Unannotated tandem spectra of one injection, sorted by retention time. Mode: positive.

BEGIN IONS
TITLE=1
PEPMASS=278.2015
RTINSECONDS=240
111.0694 100
152.1083 29
136.0777 28
151.1085 26
263.1817 23
209.1254 22
276.1745 22
108.0869 21
137.0836 18
98.0992 17
END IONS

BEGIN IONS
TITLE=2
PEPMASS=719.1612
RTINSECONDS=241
390.0352 100
326.1046 83
392.0384 79
406.0393 58
391.0435 53
328.1055 52
324.0888 49
407.0344 33
409.0321 33
418.0391 33
END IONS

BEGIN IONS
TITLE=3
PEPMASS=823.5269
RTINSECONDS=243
158.1172 100
98.0966 45
117.0706 34
127.0762 26
158.1449 26
116.1249 25
123.9302 25
596.9343 25
172.1139 24
529.6920 24
END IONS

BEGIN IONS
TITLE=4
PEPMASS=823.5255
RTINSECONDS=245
158.1171 100
116.0713 33
439.9577 27
665.4122 26
291.3605 22
128.1082 21
135.0063 20
680.4593 20
302.8804 18
558.3461 18
END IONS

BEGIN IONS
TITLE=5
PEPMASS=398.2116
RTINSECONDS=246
124.1120 100
132.0792 20
261.1574 20
142.1215 18
129.0786 15
98.0985 14
111.1015 14
279.1819 13
316.1574 12
120.0524 12
END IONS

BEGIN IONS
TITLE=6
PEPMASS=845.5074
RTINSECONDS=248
453.2609 100
583.3499 84
597.3849 76
592.7059 74
741.4390 71
297.1326 68
409.2674 67
598.3717 67
693.4309 65
293.1671 61
END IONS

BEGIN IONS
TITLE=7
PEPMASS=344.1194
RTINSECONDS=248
257.0444 100
273.0668 75
228.0283 45
116.1103 40
247.0340 40
198.9458 39
283.1566 37
184.1049 36
226.9194 36
245.0436 36
END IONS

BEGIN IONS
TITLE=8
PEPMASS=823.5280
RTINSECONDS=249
158.1164 100
113.0718 11
679.4355 11
178.1268 11
144.1020 10
662.4594 10
666.4206 10
256.9625 10
125.1207 10
667.4194 10
END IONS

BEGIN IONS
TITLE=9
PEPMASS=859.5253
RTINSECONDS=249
755.4595 100
756.4598 94
453.2524 73
409.2753 62
579.3583 60
391.2572 57
467.2649 43
597.3614 42
478.5022 41
352.2310 40
END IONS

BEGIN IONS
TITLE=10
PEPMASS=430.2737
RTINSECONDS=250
134.0941 100
148.1093 87
172.1108 68
372.2345 66
197.0967 58
276.1776 56
415.2480 50
373.2424 47
120.0827 46
161.1037 46
END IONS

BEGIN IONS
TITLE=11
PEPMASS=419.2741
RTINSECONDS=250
158.1182 100
116.0718 53
116.1056 52
398.2752 35
159.1192 33
98.0954 31
115.0728 22
234.1420 20
166.9880 19
175.1040 18
END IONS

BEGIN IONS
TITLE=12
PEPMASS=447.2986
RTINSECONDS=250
145.0522 100
269.8993 98
296.1604 94
300.7645 92
161.1072 90
364.8711 85
295.1850 83
437.4942 81
440.8059 77
297.1580 73
END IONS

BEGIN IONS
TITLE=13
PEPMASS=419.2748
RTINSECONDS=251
158.1174 100
116.0692 52
116.1069 36
98.0967 24
159.1243 16
113.0586 10
289.1160 10
155.1012 9
115.0710 8
114.0898 8
END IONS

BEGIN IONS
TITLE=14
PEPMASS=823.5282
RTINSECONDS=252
158.1173 100
679.4381 19
116.1080 16
159.1160 16
398.2562 9
100.0747 9
98.0959 7
160.1241 7
416.2635 6
145.1042 6
END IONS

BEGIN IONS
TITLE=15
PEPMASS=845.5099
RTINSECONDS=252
845.5052 100
453.2618 55
741.4649 53
598.3311 44
294.1259 40
263.1442 39
452.2368 34
598.3824 32
597.3608 30
538.1589 28
END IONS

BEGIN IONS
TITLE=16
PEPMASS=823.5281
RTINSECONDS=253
158.1171 100
116.1098 30
679.4243 25
522.3223 14
158.0022 13
667.4426 13
167.1577 12
284.2698 12
446.2861 11
113.0570 11
END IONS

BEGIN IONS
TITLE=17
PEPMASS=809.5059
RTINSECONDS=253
522.3357 100
523.3271 98
522.3040 65
651.4151 62
130.0846 54
185.0840 54
340.8493 50
142.1234 48
158.1149 48
446.2806 48
END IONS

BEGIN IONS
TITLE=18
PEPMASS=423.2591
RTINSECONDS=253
158.1177 100
98.0959 49
116.0706 45
231.1465 41
153.0924 32
313.2448 32
341.1139 32
166.1017 30
160.1323 30
117.1050 27
END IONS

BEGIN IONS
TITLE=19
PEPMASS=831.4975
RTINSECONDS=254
158.1171 100
679.4333 17
522.3381 13
425.2130 13
727.4424 12
78.0111 10
727.3997 9
116.0693 9
106.0991 9
110.9632 9
END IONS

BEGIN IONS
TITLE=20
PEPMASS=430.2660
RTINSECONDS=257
296.1459 100
158.1171 87
309.1679 83
116.0708 48
423.2381 46
294.1316 42
422.2538 41
409.2711 40
247.1683 40
239.0906 36
END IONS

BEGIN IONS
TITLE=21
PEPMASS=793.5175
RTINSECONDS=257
158.1190 100
159.1211 90
635.4163 71
268.9882 55
407.4840 53
291.0623 50
83.0520 48
259.9419 48
116.1069 46
138.9127 40
END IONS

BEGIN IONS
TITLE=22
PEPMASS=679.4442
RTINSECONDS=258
158.1162 100
116.0720 58
98.0968 35
157.0209 35
116.1080 33
160.1287 32
159.1154 29
133.9772 28
377.8155 28
207.0305 27
END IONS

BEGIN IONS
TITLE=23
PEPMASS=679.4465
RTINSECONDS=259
158.1169 100
116.1058 36
296.2359 18
461.0666 18
379.8761 16
116.0726 16
142.1283 16
55.9515 15
192.1085 15
655.8784 15
END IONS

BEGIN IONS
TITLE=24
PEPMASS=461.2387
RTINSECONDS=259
147.0811 100
208.0905 65
158.1144 61
171.0756 57
237.1301 56
266.1020 55
239.1441 55
116.1079 54
101.0239 51
264.0916 51
END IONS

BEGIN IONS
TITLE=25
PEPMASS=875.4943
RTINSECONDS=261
873.4881 100
875.4951 56
469.2318 53
163.9950 32
771.4465 31
769.4515 30
770.4247 27
380.1981 26
755.2663 26
245.9610 25
END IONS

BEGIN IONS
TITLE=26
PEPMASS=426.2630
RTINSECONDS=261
158.1188 100
154.8411 44
323.1216 41
99.0465 38
234.0629 37
116.0713 35
175.1063 35
391.2799 33
179.1005 32
107.0506 31
END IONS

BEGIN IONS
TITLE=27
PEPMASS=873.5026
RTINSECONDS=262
873.4911 100
595.3702 59
395.2743 39
384.2488 38
437.3030 34
611.3516 34
192.0974 32
323.0072 29
655.4094 29
693.3746 29
END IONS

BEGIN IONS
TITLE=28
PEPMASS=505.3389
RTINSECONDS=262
505.3336 100
434.7512 19
272.9785 14
152.9548 13
153.0631 13
148.9469 13
234.9254 13
225.9136 12
240.8407 12
202.1028 12
END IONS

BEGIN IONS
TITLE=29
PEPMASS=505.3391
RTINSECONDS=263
467.2104 100
156.1762 88
200.0394 87
334.9333 85
354.1230 83
245.1124 75
390.2052 75
449.2194 75
372.1951 73
371.2477 71
END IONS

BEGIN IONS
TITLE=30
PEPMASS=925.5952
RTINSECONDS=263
922.0058 100
158.1169 36
923.0012 35
116.0699 16
924.0178 12
678.9896 11
691.4477 11
677.9763 10
565.9550 10
790.0006 10
END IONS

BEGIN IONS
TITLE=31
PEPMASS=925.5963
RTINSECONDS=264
922.0095 100
158.1184 75
923.0072 45
398.2487 14
565.9717 14
678.0148 12
117.1101 12
428.2572 11
116.0659 10
411.1935 9
END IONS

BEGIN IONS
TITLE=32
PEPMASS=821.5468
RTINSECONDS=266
158.1174 100
116.1069 24
159.1212 20
663.4409 15
116.0700 11
382.2589 9
98.0966 8
140.1131 5
143.0751 5
230.1723 5
END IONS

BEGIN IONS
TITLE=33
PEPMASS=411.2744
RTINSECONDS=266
158.1172 100
116.1076 41
129.0877 21
97.9882 19
298.2189 19
100.1096 18
163.0938 18
98.0999 18
164.1070 18
126.1357 17
END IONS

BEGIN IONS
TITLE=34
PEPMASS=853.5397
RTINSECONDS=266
695.4346 100
398.2547 48
696.4294 41
158.1157 40
398.2231 37
504.3193 37
113.0596 34
220.1383 30
380.2539 30
156.1087 29
END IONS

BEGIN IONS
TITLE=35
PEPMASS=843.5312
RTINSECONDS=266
843.5195 100
466.2710 37
581.3719 34
739.4685 29
309.1674 24
158.1174 22
439.2375 19
685.4343 19
582.3523 18
582.3945 17
END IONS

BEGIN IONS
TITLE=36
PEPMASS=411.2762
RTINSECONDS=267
158.1179 100
116.0701 55
116.1075 40
159.1228 32
211.1298 23
142.0886 18
114.0954 18
234.9526 18
150.0321 16
115.0744 16
END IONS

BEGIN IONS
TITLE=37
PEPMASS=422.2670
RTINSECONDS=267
309.1687 100
116.0696 74
264.1264 68
158.1118 60
409.2767 59
407.2420 56
364.2096 55
355.1130 52
281.1388 48
394.4749 48
END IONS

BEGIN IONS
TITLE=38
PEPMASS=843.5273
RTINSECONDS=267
843.5191 100
739.4681 25
581.3779 22
391.2504 19
467.2690 17
563.3580 16
582.3745 16
158.1139 16
685.4003 16
309.1604 15
END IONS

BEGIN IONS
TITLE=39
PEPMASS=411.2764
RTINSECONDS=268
158.1171 100
116.0706 62
116.1078 49
159.1238 31
98.0970 26
127.0753 17
126.1264 14
160.1247 13
99.1026 10
117.1081 10
END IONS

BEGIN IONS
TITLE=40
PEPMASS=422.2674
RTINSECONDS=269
309.1652 100
364.2094 55
158.1185 51
223.0925 35
98.0956 32
234.1436 29
354.2264 26
116.0712 24
340.2063 24
281.1326 21
END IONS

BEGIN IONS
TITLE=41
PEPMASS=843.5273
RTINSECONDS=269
843.5155 100
158.1158 24
739.4713 23
581.3819 22
391.2535 16
309.1636 13
740.4659 11
116.1081 11
522.3173 10
565.3504 9
END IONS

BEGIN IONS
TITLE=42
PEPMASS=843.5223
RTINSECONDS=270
158.1172 100
843.5193 42
116.1064 26
98.0964 15
739.4725 14
466.2802 14
115.0760 13
581.3694 12
582.3770 11
683.3797 11
END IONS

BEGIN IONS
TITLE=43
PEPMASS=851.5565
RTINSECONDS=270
158.1168 100
116.1064 16
116.0699 14
159.1208 12
693.4481 9
177.1231 6
694.4397 6
569.3724 6
72.0372 5
92.0885 5
END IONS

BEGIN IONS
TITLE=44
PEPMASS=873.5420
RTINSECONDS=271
769.4999 100
309.1698 79
552.2949 55
391.2563 51
543.2455 44
612.3789 44
514.8828 43
611.3637 41
769.4623 41
308.1477 41
END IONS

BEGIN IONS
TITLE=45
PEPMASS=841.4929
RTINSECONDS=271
158.1168 100
116.1070 27
159.1219 20
116.0730 15
683.3879 15
115.0760 10
685.3819 7
113.0581 7
98.0973 7
684.3990 5
END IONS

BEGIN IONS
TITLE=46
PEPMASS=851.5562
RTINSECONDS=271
158.1178 100
116.0711 48
116.1056 25
693.4631 25
808.0167 22
138.8892 20
150.1860 19
117.1074 17
547.6759 17
241.0726 16
END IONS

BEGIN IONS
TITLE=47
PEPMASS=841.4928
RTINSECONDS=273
158.1177 100
116.0704 22
116.1073 20
159.1185 10
98.0964 9
683.3892 8
113.0600 7
685.3893 6
115.0754 6
684.3940 5
END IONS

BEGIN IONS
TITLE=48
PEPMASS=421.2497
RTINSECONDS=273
158.1186 100
116.1070 46
221.1141 32
116.0715 31
314.0770 23
173.0005 22
106.8880 21
159.0951 21
159.1152 20
291.0518 20
END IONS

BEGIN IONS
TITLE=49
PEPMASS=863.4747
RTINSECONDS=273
391.2534 100
755.4571 100
453.2682 81
512.3073 75
860.4893 72
331.9211 70
424.0406 57
699.7307 57
174.0807 56
356.1982 56
END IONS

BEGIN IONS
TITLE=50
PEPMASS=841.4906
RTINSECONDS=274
158.1172 100
116.1063 45
159.1203 23
683.3797 19
685.3875 15
540.3403 13
667.4583 13
100.0778 12
116.0698 12
392.8007 12
END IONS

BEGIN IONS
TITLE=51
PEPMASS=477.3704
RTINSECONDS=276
250.1774 100
251.1802 25
251.1160 13
240.2077 11
314.8425 11
143.0907 10
109.0656 10
316.9757 8
129.1058 8
252.1295 8
END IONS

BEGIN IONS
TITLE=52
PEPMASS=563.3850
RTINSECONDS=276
67.9923 100
498.9967 97
369.1221 82
320.9140 80
330.9858 79
351.7231 79
249.1047 77
333.1983 75
273.1492 71
378.8910 71
END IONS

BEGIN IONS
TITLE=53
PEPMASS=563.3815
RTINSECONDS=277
563.3748 100
506.2296 8
331.2103 7
383.8037 6
321.1315 6
295.0515 6
389.2584 6
556.8515 6
346.1426 6
407.3706 6
END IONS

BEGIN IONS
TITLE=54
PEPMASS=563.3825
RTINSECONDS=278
203.1908 100
340.9526 93
527.0483 87
159.0248 83
441.9895 80
411.1600 77
380.1826 75
123.1119 73
273.1791 73
334.7154 73
END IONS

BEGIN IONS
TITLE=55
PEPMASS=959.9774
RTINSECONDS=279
158.1174 100
75.9038 35
312.0978 32
245.0130 31
538.3440 30
644.6921 29
413.2734 28
255.0869 27
109.0657 26
365.8680 26
END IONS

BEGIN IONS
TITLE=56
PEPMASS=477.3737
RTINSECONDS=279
250.1779 100
123.0898 15
289.9731 15
172.0880 15
328.3734 15
251.1836 14
318.8675 13
125.0674 10
120.0047 10
179.0872 10
END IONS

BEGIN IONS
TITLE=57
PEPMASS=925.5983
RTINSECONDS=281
922.0167 100
246.1686 56
923.0134 49
142.1231 27
247.1700 19
790.0027 16
226.9500 13
678.9810 12
158.1088 11
923.1270 10
END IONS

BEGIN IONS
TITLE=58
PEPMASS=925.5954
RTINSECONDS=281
922.0104 100
246.1677 72
923.0193 34
923.0045 34
142.1229 28
116.1064 23
789.9763 18
790.0092 18
321.9183 13
849.5499 13
END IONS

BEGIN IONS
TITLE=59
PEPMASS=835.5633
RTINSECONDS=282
158.1153 100
600.8756 28
378.2448 25
510.4575 24
328.2797 23
246.1703 22
520.3484 22
684.8740 21
402.0618 21
127.0831 21
END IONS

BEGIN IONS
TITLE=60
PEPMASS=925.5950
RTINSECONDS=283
246.1691 100
922.0162 76
142.1222 54
116.1076 49
247.1696 27
923.0185 23
677.9688 14
156.0991 12
117.1128 10
789.9877 10
END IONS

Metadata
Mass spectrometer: maXis
Extract: methanol
Run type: standard
Dose: 10 µM
Title: NIH Pharmacologically Active Library
